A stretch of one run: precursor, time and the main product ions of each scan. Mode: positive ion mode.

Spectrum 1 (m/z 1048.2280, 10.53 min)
(81.0305, 2)
(87.0449, 3)
(99.0809, 1)
(389.2470, 1)
(447.2917, 2)
(505.3333, 3)
(563.3823, 2)
(621.4232, 2)
(679.4578, 1)
(737.5018, 2)
(795.5447, 3)
(853.5886, 3)
(911.6146, 1)
(1023.7044, 1)
(1024.2019, 2)
(1044.2332, 5)
(1044.7233, 5)
(1045.2535, 8)
(1045.7584, 11)
(1046.2483, 8)
(1046.7062, 28)
(1048.2286, 100)

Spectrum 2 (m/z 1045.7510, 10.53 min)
(87.0428, 29)
(175.1305, 13)
(233.1748, 17)
(389.2617, 10)
(447.2878, 12)
(448.2873, 12)
(563.3810, 15)
(621.4159, 23)
(679.4573, 17)
(680.4645, 12)
(737.5001, 22)
(738.4991, 11)
(795.5472, 30)
(853.5931, 33)
(911.6225, 11)
(969.6559, 11)
(1024.2029, 17)
(1024.7101, 12)
(1041.7716, 13)
(1043.6858, 12)
(1044.2222, 58)
(1045.7535, 100)

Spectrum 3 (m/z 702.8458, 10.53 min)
(81.0313, 43)
(87.0437, 63)
(117.0901, 100)
(233.1752, 54)
(247.8292, 76)
(267.1737, 70)
(305.8748, 45)
(313.2020, 50)
(365.1328, 95)
(380.2466, 45)
(389.2537, 91)
(409.2679, 71)
(438.2890, 82)
(447.2939, 78)
(467.8157, 45)
(496.3315, 67)
(496.8297, 43)
(505.3349, 83)
(525.3448, 60)
(563.3746, 57)
(621.4167, 83)
(679.4554, 65)

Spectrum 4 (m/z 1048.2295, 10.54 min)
(87.0450, 1)
(175.1300, 1)
(563.3722, 1)
(621.4172, 3)
(679.4626, 3)
(737.5076, 2)
(795.5438, 2)
(796.5383, 2)
(853.5927, 2)
(854.5878, 1)
(911.6324, 1)
(969.6785, 1)
(1027.7150, 1)
(1028.7163, 2)
(1044.2313, 3)
(1044.7310, 3)
(1045.2456, 10)
(1045.7524, 11)
(1046.2504, 5)
(1046.5179, 1)
(1046.7068, 24)
(1048.2301, 100)

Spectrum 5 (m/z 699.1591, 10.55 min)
(87.0436, 57)
(99.0800, 45)
(117.0896, 100)
(175.1308, 47)
(186.1239, 54)
(215.1455, 42)
(233.1722, 60)
(247.8329, 52)
(273.1845, 46)
(305.8691, 49)
(380.2448, 55)
(389.2489, 71)
(438.2879, 61)
(447.2948, 66)
(467.3074, 85)
(496.3279, 62)
(505.3346, 85)
(525.3474, 54)
(563.3771, 45)
(621.4171, 48)
(679.4557, 72)
(696.4776, 51)

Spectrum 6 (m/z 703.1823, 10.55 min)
(87.0439, 47)
(117.0898, 66)
(157.1201, 39)
(186.1229, 42)
(233.1748, 37)
(267.1750, 45)
(286.8612, 37)
(305.8703, 49)
(365.1373, 100)
(380.2439, 45)
(389.2544, 68)
(438.2892, 83)
(447.2894, 80)
(467.3093, 43)
(496.3233, 38)
(496.8338, 48)
(505.3327, 49)
(525.3510, 39)
(563.3752, 48)
(621.4154, 54)
(679.4574, 73)
(698.8222, 37)

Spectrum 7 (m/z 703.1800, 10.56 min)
(81.0306, 45)
(99.0808, 50)
(101.0949, 49)
(117.0916, 91)
(175.1317, 44)
(233.1748, 70)
(267.1757, 57)
(286.8594, 49)
(305.8719, 59)
(365.1345, 81)
(380.2468, 57)
(389.2523, 66)
(409.2641, 44)
(438.2877, 73)
(447.2944, 66)
(467.3104, 74)
(496.3286, 72)
(505.3402, 76)
(525.3500, 50)
(563.3760, 65)
(621.4182, 69)
(679.4611, 100)

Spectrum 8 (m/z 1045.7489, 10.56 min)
(87.0440, 20)
(99.0801, 15)
(157.1203, 14)
(447.2854, 14)
(505.3347, 18)
(563.3775, 17)
(621.4111, 18)
(679.4543, 27)
(680.4670, 13)
(737.5007, 25)
(795.5358, 27)
(796.5500, 14)
(853.5892, 42)
(854.5941, 12)
(911.6196, 20)
(912.6293, 13)
(969.6742, 12)
(970.6666, 21)
(1023.7064, 13)
(1024.6960, 14)
(1044.2396, 29)
(1045.7610, 100)

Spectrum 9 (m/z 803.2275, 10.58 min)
(99.0802, 5)
(117.0914, 7)
(175.1326, 6)
(283.2643, 6)
(305.8701, 3)
(325.2173, 4)
(383.2627, 3)
(409.2714, 3)
(447.2914, 4)
(467.3087, 4)
(505.3472, 3)
(612.4130, 3)
(621.4174, 4)
(737.5045, 3)
(795.5538, 6)
(799.5818, 5)
(799.9221, 3)
(800.5450, 4)
(800.8910, 3)
(801.2349, 13)
(801.5717, 14)
(803.2210, 100)

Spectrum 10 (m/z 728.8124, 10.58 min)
(87.0432, 7)
(563.3716, 5)
(685.4377, 91)
(686.4433, 37)
(687.4352, 13)
(705.4699, 7)
(705.7925, 6)
(706.1511, 100)
(706.2092, 7)
(706.3711, 6)
(706.4833, 98)
(706.8151, 79)
(707.1649, 27)
(707.5116, 9)
(725.1561, 20)
(725.4980, 28)
(725.5917, 64)
(725.8325, 16)
(726.0230, 6)
(726.5107, 9)
(726.5930, 48)
(727.0176, 8)

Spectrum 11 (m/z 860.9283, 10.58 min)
(157.1187, 5)
(383.2712, 5)
(524.3517, 4)
(554.3793, 6)
(612.4197, 5)
(671.4725, 5)
(789.5733, 6)
(789.6021, 7)
(790.6038, 5)
(795.5436, 5)
(802.8835, 5)
(803.2380, 9)
(803.5680, 6)
(803.8845, 5)
(854.5829, 10)
(857.6663, 46)
(857.9654, 5)
(858.5317, 5)
(858.5902, 5)
(858.6685, 32)
(859.2700, 18)
(860.9317, 100)

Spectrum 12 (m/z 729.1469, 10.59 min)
(244.1682, 4)
(685.4354, 65)
(686.4344, 31)
(687.4301, 7)
(706.1480, 77)
(706.4852, 100)
(706.8198, 41)
(707.1524, 26)
(707.4858, 10)
(725.1774, 8)
(725.4369, 5)
(725.4902, 14)
(725.5887, 35)
(725.8356, 15)
(726.0065, 4)
(726.1442, 5)
(726.1587, 5)
(726.4579, 7)
(726.4997, 5)
(726.5936, 31)
(727.4794, 30)
(727.5843, 17)

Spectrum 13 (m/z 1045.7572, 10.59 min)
(87.0434, 12)
(99.0786, 8)
(117.0892, 10)
(157.1210, 9)
(175.1323, 9)
(233.1748, 10)
(447.2911, 12)
(563.3784, 15)
(621.4203, 18)
(677.4465, 7)
(679.4643, 16)
(737.5035, 19)
(738.5031, 8)
(795.5381, 16)
(796.5509, 12)
(853.5806, 24)
(854.5867, 9)
(911.6224, 13)
(969.6676, 12)
(1027.7102, 11)
(1044.2307, 19)
(1045.7577, 100)

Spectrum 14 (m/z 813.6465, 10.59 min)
(87.0425, 3)
(99.0782, 2)
(197.1202, 2)
(201.0777, 2)
(283.2667, 5)
(284.2614, 4)
(527.3057, 2)
(528.3409, 2)
(531.3644, 2)
(557.4053, 2)
(612.4164, 2)
(745.5691, 2)
(809.6797, 2)
(810.5796, 3)
(810.6693, 3)
(810.7357, 2)
(811.3419, 2)
(811.5352, 2)
(811.6085, 5)
(811.7156, 2)
(812.0580, 3)
(813.6440, 100)

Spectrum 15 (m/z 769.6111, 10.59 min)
(100.0866, 3)
(101.0693, 6)
(131.1203, 2)
(133.0862, 3)
(175.1350, 2)
(269.7315, 2)
(283.2610, 4)
(312.2194, 2)
(437.2867, 3)
(445.2617, 2)
(487.2925, 3)
(487.3295, 3)
(706.5035, 4)
(707.1524, 3)
(765.6135, 3)
(766.2456, 3)
(766.4879, 4)
(766.6168, 4)
(766.6832, 2)
(767.5881, 4)
(768.0235, 3)
(769.6170, 100)

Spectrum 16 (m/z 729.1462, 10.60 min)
(175.1338, 7)
(337.1047, 9)
(394.2405, 5)
(685.4348, 77)
(686.4349, 48)
(687.4370, 12)
(705.4439, 5)
(706.1520, 82)
(706.4875, 100)
(706.8203, 64)
(707.1486, 18)
(707.4973, 11)
(725.1586, 8)
(725.4939, 23)
(725.5910, 40)
(725.8224, 18)
(726.1624, 12)
(726.4932, 9)
(726.5964, 53)
(726.8340, 6)
(727.4744, 26)
(727.5915, 13)

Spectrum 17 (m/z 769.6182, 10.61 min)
(115.0469, 2)
(175.1287, 2)
(283.2628, 3)
(284.2632, 3)
(366.1337, 3)
(485.3397, 2)
(706.1490, 7)
(706.4775, 3)
(706.8196, 4)
(732.9527, 3)
(753.2615, 3)
(755.2255, 2)
(765.5752, 3)
(765.6619, 6)
(766.5814, 5)
(766.6246, 4)
(767.5289, 4)
(767.5844, 5)
(767.6287, 5)
(767.7173, 3)
(768.0312, 4)
(769.6186, 100)

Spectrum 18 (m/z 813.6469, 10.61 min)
(87.0448, 5)
(101.0697, 3)
(151.1256, 3)
(204.1570, 3)
(283.2627, 6)
(284.2695, 5)
(348.9138, 3)
(418.2842, 3)
(706.1493, 5)
(706.4839, 3)
(706.7997, 3)
(706.8457, 3)
(747.5732, 3)
(809.8809, 3)
(810.5587, 3)
(810.6207, 4)
(811.0526, 3)
(811.6047, 8)
(811.6566, 3)
(811.6908, 4)
(812.0626, 4)
(813.6451, 100)

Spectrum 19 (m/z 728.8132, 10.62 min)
(117.0924, 7)
(685.3130, 5)
(685.4369, 63)
(686.3533, 5)
(686.4438, 35)
(687.4390, 7)
(706.1511, 76)
(706.4875, 100)
(706.8204, 65)
(707.1495, 33)
(707.4799, 11)
(707.8045, 7)
(724.8303, 24)
(725.1677, 41)
(725.4952, 64)
(725.5920, 51)
(725.8321, 23)
(726.0172, 8)
(726.1574, 16)
(726.4922, 8)
(726.5308, 10)
(726.5912, 37)

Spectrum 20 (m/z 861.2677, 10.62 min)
(305.8710, 3)
(409.2683, 5)
(438.2855, 5)
(447.2962, 4)
(505.3243, 4)
(554.3680, 3)
(554.8670, 4)
(581.4192, 4)
(661.4577, 4)
(738.5048, 4)
(789.5894, 7)
(790.5912, 7)
(802.8751, 3)
(803.5465, 3)
(853.6044, 3)
(857.6738, 39)
(858.6720, 28)
(858.9521, 4)
(859.2849, 10)
(859.6177, 20)
(859.6783, 8)
(861.2657, 100)

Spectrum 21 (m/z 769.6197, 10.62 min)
(233.1762, 3)
(283.2640, 5)
(285.2649, 3)
(289.0735, 3)
(310.1818, 3)
(338.1152, 2)
(481.3178, 3)
(485.3341, 4)
(514.3833, 3)
(698.5627, 3)
(699.4456, 3)
(706.0777, 3)
(706.1436, 3)
(706.4958, 5)
(725.4864, 2)
(750.5029, 3)
(765.6050, 5)
(765.6762, 4)
(766.3861, 3)
(766.5685, 5)
(767.5930, 12)
(769.6188, 100)

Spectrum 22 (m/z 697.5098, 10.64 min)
(81.0313, 66)
(99.0798, 45)
(101.0943, 41)
(117.0906, 67)
(175.1349, 61)
(186.1236, 62)
(244.1643, 34)
(247.8310, 98)
(267.1796, 51)
(313.2001, 34)
(387.2468, 41)
(389.2626, 54)
(409.2687, 61)
(438.2870, 74)
(438.7826, 34)
(447.2938, 100)
(467.3112, 74)
(467.8270, 37)
(496.3293, 49)
(505.3364, 52)
(563.3699, 44)
(679.4584, 39)

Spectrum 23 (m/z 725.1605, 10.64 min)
(87.0456, 7)
(157.1230, 6)
(244.1690, 11)
(258.1618, 7)
(359.1954, 7)
(401.2285, 11)
(487.3199, 6)
(685.4396, 79)
(686.4402, 27)
(706.1509, 45)
(706.4828, 81)
(706.8248, 47)
(707.1650, 11)
(707.5035, 22)
(709.4977, 6)
(721.5042, 7)
(721.6245, 8)
(722.5512, 7)
(723.2020, 10)
(723.5071, 13)
(723.6171, 13)
(725.1573, 100)

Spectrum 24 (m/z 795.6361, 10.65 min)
(99.0779, 8)
(101.0720, 5)
(115.0759, 5)
(117.0918, 8)
(175.1334, 8)
(233.1747, 6)
(244.1720, 13)
(409.2752, 6)
(438.2905, 12)
(485.2802, 13)
(505.3375, 6)
(583.3816, 5)
(679.4620, 8)
(747.4800, 8)
(791.5220, 7)
(791.5596, 7)
(792.0097, 5)
(792.6807, 6)
(793.4950, 48)
(793.6068, 13)
(793.8698, 5)
(795.6337, 100)

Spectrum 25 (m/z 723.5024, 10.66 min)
(81.0315, 12)
(115.0775, 16)
(175.1212, 10)
(215.1454, 16)
(258.1648, 15)
(283.2616, 39)
(306.2071, 14)
(337.1155, 11)
(383.2185, 9)
(603.4118, 14)
(677.4163, 10)
(685.4389, 100)
(686.4400, 24)
(706.1508, 20)
(706.4833, 25)
(720.4916, 18)
(720.5335, 11)
(720.6289, 18)
(720.8253, 10)
(721.4977, 30)
(721.6308, 14)
(723.5110, 51)

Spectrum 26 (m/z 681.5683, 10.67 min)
(117.0928, 2)
(177.1225, 2)
(337.1064, 58)
(338.1045, 9)
(339.1122, 5)
(365.1362, 100)
(366.1404, 34)
(439.2103, 2)
(467.8043, 3)
(495.2661, 2)
(663.4587, 2)
(678.4095, 6)
(679.4203, 6)
(679.5564, 3)
(681.5687, 19)

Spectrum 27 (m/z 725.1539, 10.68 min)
(81.0321, 6)
(87.0428, 8)
(101.0954, 5)
(229.1407, 5)
(233.1738, 6)
(663.4570, 4)
(685.4355, 34)
(686.4507, 14)
(687.4391, 6)
(706.1519, 39)
(706.4890, 43)
(706.8223, 26)
(707.1514, 8)
(707.4912, 6)
(721.5167, 6)
(721.6402, 5)
(721.8257, 4)
(722.5057, 9)
(723.1747, 15)
(723.5001, 27)
(723.5773, 8)
(725.1573, 100)

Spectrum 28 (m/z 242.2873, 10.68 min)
(85.1014, 10)
(107.9640, 3)
(158.9626, 3)
(179.9834, 2)
(220.0546, 2)
(225.9772, 3)
(242.2842, 100)

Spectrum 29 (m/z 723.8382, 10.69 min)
(87.0443, 23)
(186.1206, 10)
(203.1315, 8)
(243.1531, 9)
(273.1871, 7)
(283.2679, 18)
(305.1967, 9)
(313.1997, 10)
(685.4370, 100)
(686.4311, 20)
(706.1478, 52)
(706.4879, 36)
(706.8215, 19)
(719.9942, 10)
(720.6332, 22)
(720.8086, 11)
(721.5001, 30)
(721.8552, 9)
(721.9619, 9)
(723.8480, 21)

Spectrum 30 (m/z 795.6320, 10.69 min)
(87.0469, 4)
(117.0900, 7)
(157.1210, 4)
(177.9056, 3)
(215.1433, 4)
(244.1630, 4)
(267.1734, 4)
(285.1838, 4)
(310.2809, 4)
(438.2888, 6)
(447.2899, 4)
(485.2949, 3)
(525.3373, 5)
(706.4870, 6)
(747.4921, 3)
(791.5258, 5)
(791.6756, 5)
(792.0225, 9)
(792.5285, 5)
(793.4911, 35)
(793.5945, 5)
(795.6306, 100)

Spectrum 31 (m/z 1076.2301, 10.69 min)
(80.9677, 4)
(87.0424, 4)
(117.0897, 7)
(285.0317, 4)
(355.2427, 4)
(373.0369, 4)
(545.3680, 4)
(706.4749, 9)
(909.6319, 3)
(997.6755, 3)
(1047.7466, 18)
(1048.2378, 9)
(1048.7363, 10)
(1049.2539, 7)
(1053.2263, 5)
(1073.2594, 14)
(1073.7471, 30)
(1074.2465, 14)
(1074.3033, 6)
(1074.4385, 4)
(1074.7260, 5)
(1076.2373, 100)

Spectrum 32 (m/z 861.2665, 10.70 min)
(87.0438, 5)
(186.1273, 3)
(215.1376, 3)
(305.8730, 4)
(331.2018, 3)
(467.3108, 3)
(505.3388, 4)
(581.4104, 3)
(613.4208, 3)
(706.1562, 3)
(706.4781, 3)
(706.8054, 3)
(796.5518, 4)
(853.5808, 3)
(857.5929, 4)
(857.6618, 9)
(858.6718, 7)
(859.0874, 3)
(859.2757, 12)
(859.5399, 4)
(859.6300, 10)
(861.2638, 100)

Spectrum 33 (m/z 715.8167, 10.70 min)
(81.0291, 9)
(87.0448, 10)
(283.2610, 15)
(287.1788, 7)
(369.2100, 7)
(403.2359, 14)
(404.2440, 10)
(429.2871, 9)
(438.2945, 7)
(466.3074, 7)
(467.3109, 13)
(496.8240, 9)
(559.3499, 7)
(712.1493, 16)
(712.4751, 16)
(712.8242, 8)
(713.4766, 12)
(713.5367, 10)
(713.5854, 13)
(713.8442, 10)
(714.1674, 9)
(715.8211, 100)

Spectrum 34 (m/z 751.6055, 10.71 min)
(87.0423, 7)
(99.0798, 4)
(101.0688, 4)
(135.1158, 4)
(367.1731, 4)
(469.2958, 4)
(689.9604, 5)
(691.6095, 4)
(706.1574, 6)
(706.5026, 7)
(707.1542, 7)
(725.1549, 8)
(725.5013, 9)
(725.8379, 10)
(747.6069, 4)
(748.1713, 5)
(748.5120, 16)
(749.0121, 5)
(749.5037, 15)
(749.5980, 14)
(749.8400, 30)
(751.6053, 100)

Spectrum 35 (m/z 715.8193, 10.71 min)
(115.0763, 12)
(117.0882, 13)
(175.1322, 9)
(247.8325, 11)
(283.2583, 9)
(313.2010, 10)
(337.1127, 9)
(387.2394, 12)
(403.2440, 12)
(439.4094, 10)
(445.2800, 9)
(467.3251, 11)
(525.3673, 8)
(711.8928, 9)
(712.1412, 21)
(712.5703, 11)
(712.8080, 11)
(713.5199, 13)
(713.5943, 13)
(713.8289, 16)
(714.1597, 21)
(715.8179, 100)

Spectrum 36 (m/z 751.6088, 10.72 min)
(448.2925, 4)
(581.3709, 4)
(625.7939, 4)
(696.9606, 3)
(705.8149, 4)
(706.4821, 5)
(724.8283, 6)
(725.1648, 5)
(725.4953, 12)
(725.8328, 10)
(725.9026, 4)
(726.1641, 7)
(733.4891, 3)
(747.6533, 5)
(748.5160, 12)
(748.6005, 4)
(748.6345, 4)
(749.0213, 6)
(749.1866, 6)
(749.5090, 12)
(749.8428, 28)
(751.6041, 100)

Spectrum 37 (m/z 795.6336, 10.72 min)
(101.0713, 3)
(186.1257, 3)
(194.8067, 3)
(228.1487, 2)
(304.2286, 3)
(305.8748, 3)
(351.2243, 3)
(407.2585, 3)
(485.2853, 4)
(496.3378, 3)
(621.4105, 3)
(706.1581, 4)
(747.5020, 4)
(791.5468, 3)
(792.0489, 3)
(792.5181, 5)
(792.5957, 4)
(792.6480, 4)
(793.4995, 29)
(793.5928, 3)
(793.6394, 3)
(795.6357, 100)

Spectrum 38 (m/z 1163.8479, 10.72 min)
(247.2311, 4)
(336.0110, 3)
(337.0500, 4)
(337.1101, 4)
(357.2771, 7)
(358.2876, 5)
(376.2909, 3)
(397.2779, 6)
(415.2880, 10)
(750.6414, 4)
(771.5478, 15)
(772.5598, 7)
(773.5568, 4)
(789.5638, 4)
(790.5424, 4)
(790.5803, 5)
(791.5757, 4)
(1048.7474, 4)
(1075.7113, 4)
(1077.2761, 4)
(1142.8833, 7)
(1163.8545, 100)

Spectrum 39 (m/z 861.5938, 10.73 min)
(496.3281, 9)
(496.8338, 5)
(505.3333, 4)
(525.3408, 4)
(525.8654, 4)
(583.3936, 8)
(612.4200, 7)
(621.4235, 4)
(706.1384, 5)
(737.5131, 4)
(795.5406, 6)
(803.2168, 7)
(853.6013, 4)
(854.6062, 4)
(857.6686, 13)
(858.5669, 4)
(858.6655, 4)
(859.2709, 15)
(859.5300, 4)
(859.6110, 25)
(859.9473, 27)
(861.5977, 100)

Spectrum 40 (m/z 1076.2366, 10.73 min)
(87.0431, 10)
(203.1300, 5)
(447.2981, 2)
(706.1589, 3)
(815.9880, 2)
(969.6558, 2)
(989.1562, 3)
(1011.6647, 2)
(1015.6174, 2)
(1047.6643, 2)
(1047.7235, 7)
(1048.2286, 5)
(1048.7257, 2)
(1053.2269, 2)
(1053.7349, 3)
(1073.2548, 15)
(1073.7560, 16)
(1073.9069, 3)
(1074.2555, 21)
(1074.4082, 2)
(1074.6582, 3)
(1076.2340, 100)

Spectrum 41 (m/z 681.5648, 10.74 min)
(337.1049, 48)
(338.1098, 9)
(365.1366, 100)
(366.1380, 29)
(551.3352, 4)
(663.4612, 6)
(678.4096, 5)
(679.4061, 3)
(679.4656, 3)
(679.5311, 4)
(681.5643, 36)

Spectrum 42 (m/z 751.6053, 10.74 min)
(87.0430, 4)
(309.2802, 4)
(441.2602, 4)
(706.1453, 4)
(706.4846, 5)
(724.8453, 4)
(725.1379, 5)
(725.1881, 6)
(725.4895, 14)
(725.8391, 11)
(726.1719, 9)
(726.5046, 4)
(730.4935, 5)
(748.2579, 4)
(748.5137, 4)
(748.6660, 5)
(748.8480, 5)
(749.0149, 7)
(749.1572, 5)
(749.5114, 16)
(749.8411, 12)
(751.6052, 100)

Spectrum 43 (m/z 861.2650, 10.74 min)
(99.0816, 4)
(117.0911, 5)
(186.1274, 3)
(223.1514, 3)
(467.8155, 3)
(505.3349, 3)
(554.8856, 3)
(563.3707, 3)
(581.4213, 4)
(583.3973, 4)
(795.5435, 3)
(796.5599, 3)
(803.2142, 4)
(803.9211, 4)
(853.5699, 3)
(857.5864, 4)
(857.6674, 12)
(858.6339, 6)
(858.9865, 4)
(859.2743, 5)
(859.6088, 21)
(861.2667, 100)

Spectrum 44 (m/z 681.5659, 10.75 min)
(327.0768, 3)
(337.1052, 62)
(338.1098, 10)
(365.0641, 3)
(365.1360, 100)
(366.1395, 31)
(367.1438, 7)
(401.2601, 2)
(495.2771, 2)
(551.3307, 2)
(574.3815, 3)
(607.3979, 2)
(663.4450, 2)
(678.4013, 7)
(678.4531, 3)
(679.4161, 4)
(679.4616, 3)
(681.5648, 61)

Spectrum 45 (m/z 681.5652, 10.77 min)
(337.1037, 47)
(338.1092, 13)
(365.1355, 100)
(366.1375, 25)
(367.1457, 5)
(553.3408, 2)
(607.3954, 3)
(663.4508, 5)
(678.4131, 10)
(679.4620, 2)
(681.5653, 70)

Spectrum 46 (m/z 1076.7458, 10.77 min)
(87.0439, 13)
(115.0729, 3)
(175.1331, 2)
(261.1672, 3)
(331.2010, 2)
(372.2466, 2)
(515.2996, 2)
(795.5569, 4)
(966.2286, 2)
(1013.5715, 2)
(1048.2362, 4)
(1053.7261, 2)
(1053.7750, 2)
(1068.8745, 3)
(1073.2532, 11)
(1073.6201, 2)
(1073.7454, 16)
(1073.8618, 2)
(1074.2657, 17)
(1074.7778, 13)
(1075.2438, 9)
(1076.7434, 100)

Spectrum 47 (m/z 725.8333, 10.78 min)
(81.0301, 3)
(87.0443, 5)
(117.0905, 5)
(175.1311, 2)
(215.1442, 3)
(233.1750, 2)
(244.1694, 3)
(247.8309, 2)
(306.2035, 3)
(389.2522, 2)
(621.4175, 3)
(679.4587, 3)
(685.4366, 8)
(686.4403, 4)
(706.1498, 3)
(706.4850, 7)
(706.8199, 2)
(723.1694, 9)
(723.5057, 13)
(723.8439, 13)
(724.1807, 12)
(725.8334, 100)

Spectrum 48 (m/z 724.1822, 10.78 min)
(81.0313, 16)
(87.0434, 29)
(117.0899, 39)
(175.1362, 38)
(247.8290, 27)
(273.1921, 17)
(283.2626, 26)
(305.8725, 20)
(325.2157, 20)
(345.2321, 22)
(409.2674, 19)
(447.2916, 21)
(467.3089, 26)
(621.4172, 20)
(679.4641, 35)
(685.4401, 100)
(686.4403, 35)
(706.1504, 16)
(721.5124, 19)
(722.5129, 20)

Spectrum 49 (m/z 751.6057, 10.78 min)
(87.0461, 3)
(337.1118, 3)
(343.2612, 2)
(483.3099, 2)
(515.2817, 2)
(679.4536, 2)
(701.4894, 2)
(725.1628, 7)
(725.5049, 13)
(725.8420, 11)
(726.1597, 6)
(726.5023, 6)
(726.8452, 2)
(731.1461, 2)
(747.6252, 2)
(748.5101, 7)
(749.5069, 7)
(749.5588, 3)
(749.5883, 3)
(749.8430, 7)
(750.0172, 2)
(751.6063, 100)

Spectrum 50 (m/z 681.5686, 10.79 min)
(284.2698, 2)
(337.1033, 48)
(338.1072, 11)
(365.1361, 100)
(366.1376, 22)
(367.1454, 7)
(495.2805, 2)
(641.4280, 3)
(678.4147, 9)
(679.4026, 3)
(679.4529, 2)
(681.5644, 87)

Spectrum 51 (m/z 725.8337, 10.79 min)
(81.0295, 2)
(87.0442, 4)
(117.0898, 5)
(186.1241, 3)
(233.1729, 2)
(247.8289, 2)
(305.8718, 2)
(325.2186, 2)
(438.2858, 2)
(467.3074, 2)
(621.4141, 3)
(679.4618, 3)
(685.4343, 9)
(686.4333, 4)
(706.4780, 2)
(718.5072, 2)
(718.8350, 2)
(723.1636, 3)
(723.5010, 5)
(723.8477, 8)
(724.1855, 8)
(725.8335, 100)

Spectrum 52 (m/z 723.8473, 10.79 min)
(81.0326, 25)
(87.0449, 56)
(99.0778, 25)
(117.0911, 62)
(175.1326, 34)
(283.2595, 42)
(325.2225, 25)
(383.2557, 31)
(447.2971, 43)
(467.3083, 35)
(496.3265, 39)
(525.8515, 26)
(554.3717, 25)
(621.4184, 44)
(679.4631, 59)
(685.4359, 100)
(686.4349, 33)
(706.1520, 26)
(718.1556, 29)
(721.4971, 52)
(721.5835, 32)
(723.8446, 62)

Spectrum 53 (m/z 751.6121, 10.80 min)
(310.2826, 4)
(338.1035, 2)
(365.1363, 3)
(453.2907, 3)
(469.2910, 3)
(471.3128, 3)
(559.5125, 2)
(701.4784, 3)
(706.8251, 2)
(725.1464, 2)
(725.4968, 14)
(725.8335, 14)
(726.1751, 9)
(726.5051, 8)
(747.4904, 2)
(747.5970, 2)
(748.5148, 4)
(749.0296, 3)
(749.4958, 5)
(749.6151, 5)
(749.8402, 5)
(751.6064, 100)

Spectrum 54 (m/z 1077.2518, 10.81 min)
(87.0430, 3)
(447.2953, 3)
(563.3807, 3)
(679.4619, 3)
(737.5073, 3)
(795.5433, 2)
(796.5310, 2)
(853.5817, 3)
(969.6443, 2)
(970.6738, 2)
(1027.7283, 2)
(1047.7230, 2)
(1053.2378, 3)
(1073.1827, 2)
(1073.2501, 7)
(1073.7379, 4)
(1074.2682, 13)
(1074.7777, 8)
(1075.2754, 4)
(1075.6465, 3)
(1075.7286, 42)
(1077.2539, 100)

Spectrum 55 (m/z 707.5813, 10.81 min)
(99.0817, 9)
(117.0920, 7)
(157.1208, 6)
(186.1229, 6)
(267.1830, 6)
(331.2253, 8)
(344.9033, 6)
(365.1354, 100)
(366.1382, 20)
(367.1525, 7)
(409.2649, 6)
(438.2934, 7)
(447.2939, 6)
(467.3098, 8)
(679.4660, 10)
(704.4886, 11)
(704.8328, 11)
(704.9706, 11)
(705.1687, 6)
(705.4650, 17)
(705.8022, 10)
(707.5775, 80)

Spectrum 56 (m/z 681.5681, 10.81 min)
(87.0431, 2)
(337.1036, 53)
(338.1069, 14)
(365.1363, 100)
(366.1391, 28)
(367.1376, 4)
(370.9201, 2)
(409.2867, 2)
(551.3231, 2)
(639.1443, 2)
(663.4488, 3)
(664.4651, 3)
(678.4074, 9)
(679.4606, 7)
(681.5653, 73)

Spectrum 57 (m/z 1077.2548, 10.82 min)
(91.0782, 1)
(99.0775, 1)
(115.0758, 2)
(157.1234, 2)
(389.2446, 2)
(563.3712, 2)
(737.4959, 2)
(795.5322, 2)
(911.6201, 2)
(969.6758, 1)
(1048.2255, 2)
(1052.7401, 2)
(1053.2078, 2)
(1073.2405, 3)
(1073.7467, 5)
(1074.2770, 17)
(1074.6521, 1)
(1074.7706, 8)
(1075.2758, 12)
(1075.5853, 2)
(1075.7323, 24)
(1077.2532, 100)

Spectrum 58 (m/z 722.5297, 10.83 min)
(99.0796, 50)
(101.0954, 47)
(117.0906, 99)
(157.1243, 60)
(233.1747, 55)
(247.8312, 49)
(267.1796, 61)
(283.2618, 46)
(363.9120, 48)
(380.2496, 71)
(389.2478, 73)
(409.2657, 67)
(438.2871, 45)
(447.2910, 56)
(467.3102, 88)
(467.8060, 47)
(496.8325, 82)
(505.3324, 91)
(554.3671, 51)
(621.4149, 54)
(679.4587, 100)
(685.4404, 68)

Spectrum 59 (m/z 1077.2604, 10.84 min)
(99.0802, 2)
(117.0917, 2)
(447.3062, 2)
(505.3419, 1)
(680.4686, 1)
(737.5073, 2)
(795.5475, 2)
(796.5430, 1)
(853.5851, 1)
(855.5880, 1)
(911.6238, 1)
(921.7830, 1)
(1053.2206, 1)
(1073.2594, 2)
(1073.7643, 5)
(1074.2695, 15)
(1074.7897, 11)
(1074.9105, 1)
(1075.2734, 6)
(1075.4767, 1)
(1075.7375, 26)
(1077.2574, 100)

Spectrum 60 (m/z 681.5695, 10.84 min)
(284.2619, 3)
(337.1050, 52)
(338.1070, 9)
(339.1057, 2)
(343.2243, 2)
(365.0371, 4)
(365.1366, 97)
(366.1410, 15)
(632.4233, 3)
(663.4634, 3)
(678.4194, 7)
(678.5317, 2)
(679.4128, 3)
(679.4689, 3)
(681.5663, 100)

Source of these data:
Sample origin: Homo sapiens
Instrument: maXis
Material: feces
Data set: Danone fermentation study
